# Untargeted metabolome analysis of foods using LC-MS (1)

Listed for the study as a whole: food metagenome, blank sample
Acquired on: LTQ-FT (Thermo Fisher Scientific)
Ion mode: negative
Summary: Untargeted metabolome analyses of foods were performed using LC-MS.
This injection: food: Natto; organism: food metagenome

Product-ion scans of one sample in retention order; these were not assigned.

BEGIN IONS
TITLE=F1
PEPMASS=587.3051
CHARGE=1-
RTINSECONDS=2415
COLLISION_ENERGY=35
184.955 9
241.228 18
283.234 16
288.174 24
298.225 12
301.296 9
345.179 54
346.335 9
396.312 21
440.204 10
456.279 53
458.431 8
525.282 7
543.363 31
544.421 11
569.326 100
570.322 42
578.606 9
END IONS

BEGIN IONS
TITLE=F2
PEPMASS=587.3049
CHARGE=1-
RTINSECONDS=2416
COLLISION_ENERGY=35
185.122 10
241.088 19
283.194 18
288.206 28
298.294 11
301.225 8
345.237 58
346.212 10
396.307 20
440.396 10
456.294 57
457.345 11
458.343 13
525.345 9
543.360 27
544.386 8
569.333 100
570.353 35
END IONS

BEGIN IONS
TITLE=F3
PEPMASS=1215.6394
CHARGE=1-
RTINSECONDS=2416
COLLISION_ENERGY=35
647.370 3
691.345 6
876.514 11
894.521 5
1153.526 26
1171.564 17
1179.616 7
1196.570 10
1197.571 100
1198.528 6
END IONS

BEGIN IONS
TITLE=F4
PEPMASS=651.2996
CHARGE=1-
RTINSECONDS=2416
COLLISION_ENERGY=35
485.289 6
529.268 9
589.343 12
607.320 6
633.327 100
END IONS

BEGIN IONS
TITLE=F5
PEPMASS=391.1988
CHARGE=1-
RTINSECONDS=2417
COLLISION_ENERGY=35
164.095 7
226.082 100
374.282 36
END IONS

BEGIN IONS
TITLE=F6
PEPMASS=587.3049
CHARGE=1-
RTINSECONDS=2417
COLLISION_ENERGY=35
185.064 7
241.153 16
283.190 19
288.229 25
298.281 12
301.187 8
345.231 64
346.329 7
396.307 20
412.275 9
456.246 55
457.396 10
458.323 7
525.398 9
543.349 28
544.476 8
569.303 100
570.317 23
END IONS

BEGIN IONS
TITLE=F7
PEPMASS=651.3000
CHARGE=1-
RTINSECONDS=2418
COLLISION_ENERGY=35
485.334 6
529.324 9
589.423 10
607.363 5
633.274 100
END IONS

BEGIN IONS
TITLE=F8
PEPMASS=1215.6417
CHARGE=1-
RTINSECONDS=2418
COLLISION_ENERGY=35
505.455 4
603.223 4
691.287 7
832.540 4
876.487 12
894.487 7
1114.618 3
1153.503 20
1171.626 13
1179.392 6
1196.959 16
1197.618 100
1198.835 3
END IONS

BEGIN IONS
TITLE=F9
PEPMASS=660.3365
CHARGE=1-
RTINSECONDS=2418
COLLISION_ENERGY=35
281.230 4
299.235 6
329.232 5
378.169 9
396.286 8
444.330 6
502.506 3
528.257 22
529.380 7
541.303 4
630.414 100
641.401 16
642.364 20
END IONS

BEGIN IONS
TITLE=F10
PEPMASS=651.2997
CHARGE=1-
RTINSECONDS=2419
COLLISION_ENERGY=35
485.322 6
529.273 10
589.337 13
607.482 5
633.252 100
END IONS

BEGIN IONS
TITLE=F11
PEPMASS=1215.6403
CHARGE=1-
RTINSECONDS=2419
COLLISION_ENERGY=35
691.415 8
876.468 9
894.536 4
1153.550 17
1171.155 6
1171.759 10
1179.552 7
1197.528 100
END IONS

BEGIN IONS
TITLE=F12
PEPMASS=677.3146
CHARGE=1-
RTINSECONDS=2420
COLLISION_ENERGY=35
335.245 4
635.462 5
660.552 17
661.410 100
END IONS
